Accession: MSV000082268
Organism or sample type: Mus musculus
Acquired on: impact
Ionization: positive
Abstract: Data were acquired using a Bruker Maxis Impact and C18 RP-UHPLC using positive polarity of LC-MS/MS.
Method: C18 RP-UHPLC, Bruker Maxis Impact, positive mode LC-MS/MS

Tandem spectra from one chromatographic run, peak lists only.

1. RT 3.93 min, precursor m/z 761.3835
759.3250	308
748.8622	290
748.3617	404
747.8616	433
682.8435	337
682.3418	435
673.3337	489
640.3580	472
633.3071	222
632.8080	236
533.7591	231
526.2627	225
485.7353	271
485.2335	469
410.1981	504
397.1598	393
395.2232	252
393.1898	237
392.1874	999
380.1656	487
323.1670	604
296.1556	249
295.1359	390
278.1459	255
269.1031	434
226.1153	250
159.1106	347
120.0795	383

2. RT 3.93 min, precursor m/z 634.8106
617.2948	97
600.2687	54
589.2977	37
504.2147	59
470.2287	98
390.1733	39
359.1998	80
358.1489	37
357.1476	115
342.1727	99
340.1235	53
325.1487	52
323.0923	40
280.1364	165
279.1297	999
261.1212	84
243.1072	111
233.1244	140
229.0928	55
228.1311	113
183.1476	42
183.1122	38
159.0903	42
136.0737	190
129.0990	43
120.0799	97
86.0972	61
70.0651	105

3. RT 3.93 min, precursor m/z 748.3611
748.3568	75
547.2744	56
546.2681	164
544.2711	66
431.1898	89
416.2318	306
415.2283	999
342.1792	94
334.1400	74
319.1794	59
318.1768	268
316.1300	164
314.1141	90
212.1451	88
212.0998	152
211.1410	609
205.0937	234
203.0996	104
203.0636	72
188.0681	269
185.0894	177
184.1487	84
184.1048	53
183.1470	591
175.1050	56
159.0893	116
104.0513	140
86.0967	77

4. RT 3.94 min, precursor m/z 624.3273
622.0206	999
558.0084	39
539.9990	109
477.9824	42
475.9867	25
393.9648	23

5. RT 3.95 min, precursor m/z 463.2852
461.2803	20
261.1559	26
251.1472	26
246.1851	22
245.1819	154
233.1615	88
223.1519	37
220.1124	45
219.1097	294
211.1406	29
192.1180	105
191.1150	752
183.1464	25
147.0736	27
132.0995	33
130.0476	28
121.0820	103
120.0791	999
110.0698	27
86.0958	234

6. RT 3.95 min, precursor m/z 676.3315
676.3320	45
633.3305	53
585.3312	40
536.2805	38
489.2289	39
417.2130	42
389.2127	103
377.1646	41
376.1638	169
373.2185	38
371.2006	43
326.1668	92
264.1378	177
263.1349	999
245.1241	98
229.0974	81
226.1519	243
217.1309	140
209.0895	81
201.1025	82
197.1253	50
181.0944	77
169.1311	62
166.0836	97
129.0995	63
120.0790	106
104.0520	93
70.0651	93

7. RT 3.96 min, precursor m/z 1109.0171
1109.0165	771
1007.4814	62
1006.9715	57
1006.4735	52
952.4501	111
951.9493	221
951.4478	383
950.9464	429
846.4019	58
845.9011	94
845.3993	119
737.3727	95
624.2897	65
546.2669	109
527.2383	123
422.2341	134
416.2316	248
415.2284	999
413.1973	78
318.1768	87
316.1458	105
309.1500	83
212.0998	432
211.1410	259
205.0936	54
184.1050	73
183.1465	178
86.0957	50

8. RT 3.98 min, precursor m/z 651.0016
545.2800	76
544.9459	66
473.2267	62
462.2230	49
374.1608	62
326.1621	210
318.1726	82
316.1568	66
248.1404	86
247.1375	481
245.1219	173
244.0860	65
243.1273	51
240.1277	47
228.0996	56
227.0963	370
220.1465	159
219.1432	999
218.1311	61
217.1275	358
199.1019	160
186.1183	79
169.0924	220
141.0982	157
129.0988	115
121.0809	96
120.0776	981
70.0645	61

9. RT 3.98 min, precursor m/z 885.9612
885.9614	937
773.3821	374
772.3788	999
771.4208	162
748.3911	161
747.8911	312
747.3893	364
738.3840	163
654.8519	206
527.2128	178
489.2536	243
478.2517	219
462.2219	358
405.2037	460
399.1564	158
379.1886	279
377.1350	174
374.2285	163
351.1939	327
292.1217	339
277.1470	485
268.1585	201
249.1528	962
211.1380	157
186.0820	172
183.1445	197
136.0719	566
101.0688	323

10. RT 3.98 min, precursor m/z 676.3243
676.3228	63
585.3164	63
389.2149	74
376.1604	199
326.1618	140
264.1344	171
263.1318	999
261.1166	75
247.1390	66
245.1225	139
229.0957	82
227.1541	63
226.1482	216
219.1416	110
217.1283	204
213.1161	288
209.0875	78
201.1050	101
197.1242	117
181.0946	90
169.1279	112
166.0817	149
136.0718	150
129.0988	141
120.0773	305
104.0512	162
86.0950	106
70.0645	78

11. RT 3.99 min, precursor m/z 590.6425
527.2125	288
489.2533	192
478.2535	153
462.2257	132
399.1555	308
386.6932	212
351.1957	280
292.1194	135
284.1315	230
277.1465	153
268.1583	184
266.1055	236
256.1354	227
249.1515	359
246.1714	143
244.0880	165
240.1634	172
211.1393	151
183.1442	412
159.0892	314
155.0764	238
147.1090	169
136.0715	999
129.0985	315
120.0776	319
86.0952	380
84.0785	130
70.0650	217

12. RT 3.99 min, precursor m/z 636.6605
616.8634	219
560.8240	139
560.3152	155
503.7773	308
437.2191	174
436.2187	999
408.2255	298
395.6860	170
355.1512	182
323.1371	258
322.1776	163
311.1289	145
283.1358	254
266.1165	345
244.0857	137
229.1473	370
228.1294	158
226.1104	273
159.0870	462
155.0869	147
136.0724	130
130.0616	253
129.0990	198
120.0768	312
110.0683	286
102.0530	142
101.0686	131
86.0951	269

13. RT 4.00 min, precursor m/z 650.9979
545.2775	52
544.9419	50
473.2245	57
462.2201	50
374.1596	63
326.1610	195
318.1703	62
316.1549	51
248.1395	71
247.1358	414
245.1203	159
244.0851	57
243.1261	48
240.1261	57
228.0978	45
227.0952	373
220.1451	132
219.1420	854
218.1294	54
217.1262	343
199.1012	173
186.1173	80
169.0916	202
141.0974	155
129.0978	126
121.0799	94
120.0769	999
70.0640	77

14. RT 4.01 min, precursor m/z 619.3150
539.9885	85
496.7521	76
496.2500	129
473.2238	107
471.2095	77
461.2341	119
460.7326	200
450.2567	126
445.2310	76
374.1587	75
351.1916	250
338.6758	65
327.1637	62
326.1607	333
318.1708	110
248.1391	101
247.1359	618
245.1203	216
227.0952	364
220.1449	151
219.1420	999
217.1264	335
204.1275	143
199.1011	85
169.0913	130
141.0972	96
121.0800	66
120.0769	722

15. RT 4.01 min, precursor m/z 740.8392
715.3632	60
714.3565	114
633.3204	86
611.3046	63
610.8014	82
588.2863	52
585.3209	48
389.2048	71
374.1575	46
361.2096	42
326.1613	85
264.1334	193
263.1304	999
261.0830	113
245.1198	131
233.0875	221
226.1470	274
218.1292	57
217.1263	263
209.0845	59
185.0860	149
181.0917	42
169.1273	46
167.0763	78
166.0806	111
129.0981	50
120.0779	67
70.0636	95

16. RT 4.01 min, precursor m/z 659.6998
652.8765	137
652.3732	140
596.3365	249
595.8375	201
552.8100	121
539.7930	176
539.2932	270
496.7750	158
496.2722	339
440.2345	262
439.7299	488
425.7343	137
315.1347	185
298.1089	179
247.1359	108
242.1409	116
231.1623	229
219.1419	132
204.1053	117
200.1322	353
160.0892	146
159.0861	999
130.0610	290
129.0980	992
120.0766	190
101.0683	160
86.0940	158
84.0427	148

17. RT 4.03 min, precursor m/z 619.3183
539.9915	65
496.7546	61
496.2531	95
473.2273	110
471.2113	84
461.2369	94
460.7354	148
450.2592	130
445.2335	81
374.1613	91
351.1931	266
338.6773	63
327.1654	68
326.1623	354
318.1731	91
248.1405	88
247.1373	561
245.1218	214
227.0964	453
220.1463	153
219.1431	999
217.1277	346
204.1287	161
199.1023	115
169.0927	144
141.0983	104
121.0809	79
120.0775	848

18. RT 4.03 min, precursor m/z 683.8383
579.2994	80
561.2744	132
560.7715	161
525.7554	131
525.2572	159
480.2312	179
473.2275	103
471.2113	81
403.1974	113
372.2036	140
333.1741	153
326.1624	309
318.1725	155
276.1480	81
248.1412	133
247.1368	634
245.1217	233
227.0966	428
220.1466	179
219.1429	999
217.1274	367
199.1017	133
187.1384	81
186.1184	168
169.0931	196
141.0985	110
129.0984	190
120.0776	673

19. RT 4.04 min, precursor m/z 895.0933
883.9182	112
883.4156	165
882.9120	178
798.3141	121
686.3087	155
685.8060	194
673.3212	170
641.3519	367
640.3499	999
601.3190	314
580.7419	144
543.2994	163
526.2567	211
509.2570	120
491.2484	294
410.1929	430
395.2180	226
393.1843	129
392.1822	648
323.1627	455
313.1420	116
296.1518	149
295.1331	185
226.1126	174
212.1335	144
187.1023	154
159.1084	157
120.0776	157

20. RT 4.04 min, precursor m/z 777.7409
761.9137	105
761.4093	104
645.3570	82
530.3283	174
518.2843	126
465.2423	70
464.7411	133
406.2050	106
405.2033	497
379.1905	69
351.1914	121
310.2015	81
292.1208	170
277.1478	201
268.1585	109
264.1275	75
249.1529	206
243.1462	106
242.1434	999
240.1646	91
225.1171	182
214.1497	105
183.1446	143
175.1143	99
155.0766	108
136.0716	401
131.1145	328
86.0948	218

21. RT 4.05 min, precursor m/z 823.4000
775.8712	301
775.3716	387
641.3547	276
640.3512	710
583.2283	227
578.7672	284
578.2635	381
526.2566	303
491.2500	238
473.6986	215
473.1985	358
410.1920	500
395.2186	289
393.1864	234
392.1819	999
360.1816	408
323.1633	619
300.1849	285
296.1515	229
295.1321	358
245.1218	357
226.1124	280
217.1278	244
212.1341	236
201.1181	284
187.1030	253
159.1086	300
120.0778	354

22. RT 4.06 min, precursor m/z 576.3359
564.3129	90
467.2621	132
461.7596	104
461.2581	180
447.7614	151
447.2599	242
410.2403	197
405.7195	132
405.2179	528
404.7164	999
393.2142	59
391.2206	263
390.7193	470
356.1910	172
342.6961	146
342.1947	367
331.1839	145
327.6805	68
317.1873	78
313.6851	78
254.1472	68
231.1639	394
211.1384	194
183.1441	359
155.0769	203
127.0834	93
86.0948	327
70.0642	127

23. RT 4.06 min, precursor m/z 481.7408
472.2143	35
471.2109	115
443.2199	38
415.2226	32
374.1610	58
342.1702	37
327.1662	45
326.1625	222
298.1675	73
268.1584	60
246.1258	57
245.1219	276
228.0996	54
227.0965	501
223.1015	208
219.1411	27
218.1304	55
217.1285	380
201.1186	28
199.1022	186
171.1090	71
169.0925	47
143.1138	81
121.0814	88
120.0777	999
103.0519	41
72.0803	40
70.0646	51

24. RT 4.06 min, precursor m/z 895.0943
883.4135	188
882.9121	175
798.3161	126
686.3093	167
685.8093	199
673.3228	174
641.3530	363
640.3500	999
602.3206	161
601.3191	595
580.7412	145
543.2997	174
526.2578	224
491.2484	292
410.1935	394
395.2193	223
394.1974	127
393.1849	154
392.1831	634
323.1629	485
296.1508	152
295.1331	202
231.1641	121
226.1129	164
212.1344	144
187.1026	144
159.1088	171
120.0783	202

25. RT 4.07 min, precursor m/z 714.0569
678.3694	166
677.8716	276
677.3701	317
621.3262	214
620.8276	268
496.2914	156
397.2359	98
363.1909	145
315.1370	260
298.1115	191
287.1401	105
242.1447	120
231.1653	258
219.1280	131
207.1068	124
204.1077	131
200.1348	310
187.0804	103
160.0899	107
159.0880	928
136.0738	244
132.0974	92
130.0615	247
129.0990	999
120.0787	142
101.0681	224
86.0949	192
84.0436	140

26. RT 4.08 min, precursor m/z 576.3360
564.3097	82
467.2615	151
461.2590	154
447.7614	99
447.2594	201
410.2429	261
405.7171	93
405.2171	510
404.7168	999
393.2143	82
391.2211	311
390.7194	559
356.6933	89
356.1903	199
342.6961	161
342.1955	442
331.1848	124
317.1865	88
313.6865	107
254.1461	81
240.1520	79
231.1644	410
211.1384	195
183.1444	398
155.0773	318
127.0833	154
86.0947	441
70.0640	156

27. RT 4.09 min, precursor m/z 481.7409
472.2145	44
471.2131	96
425.2271	30
374.1617	63
337.2433	30
326.1634	168
316.1576	32
301.1455	74
298.1624	42
269.1606	32
268.1596	36
246.1288	65
245.1210	290
228.1005	74
227.0966	521
223.1011	170
218.1280	50
217.1279	312
199.1020	262
183.1052	36
171.1080	57
169.0925	71
143.1150	79
136.0728	61
121.0813	125
120.0777	999
103.0531	66
70.0647	86

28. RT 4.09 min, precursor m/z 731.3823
731.3814	36
708.3146	36
674.3564	30
672.3039	36
608.3092	35
607.3060	59
530.2693	37
494.2235	56
478.2642	29
431.2034	80
413.1938	35
365.1841	38
326.1984	69
316.1781	62
316.1437	34
251.1430	65
229.1484	35
217.0762	53
216.1364	49
215.1332	336
211.1385	120
188.1424	98
187.1392	999
183.1445	81
143.1137	31
116.0675	154
110.0682	80
86.0942	41

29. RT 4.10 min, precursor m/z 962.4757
962.4749	732
887.4418	71
794.3771	83
793.3778	407
792.3702	693
741.3812	110
740.3794	259
717.3417	82
641.3126	101
571.2851	100
570.2766	264
549.2631	331
548.2570	999
542.2833	73
473.2302	198
471.2118	227
387.2300	82
327.1611	126
326.1619	633
322.1703	102
298.1687	72
277.1462	137
268.1583	164
249.1538	105
245.1237	174
227.0966	310
217.1296	191
136.0723	125

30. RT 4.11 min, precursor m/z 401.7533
376.1886	100
365.2285	40
364.2252	174
348.1942	29
330.1857	50
319.2064	39
279.1404	47
261.1266	91
252.1451	180
251.1439	999
235.1198	29
234.1168	149
233.1348	55
229.1479	162
224.1525	120
223.1496	842
211.1385	130
206.1232	55
183.1448	207
179.1332	39
178.1293	290
166.0563	212
138.0624	92
132.0991	41
111.0689	40
110.0686	758
86.0950	104
70.0644	158
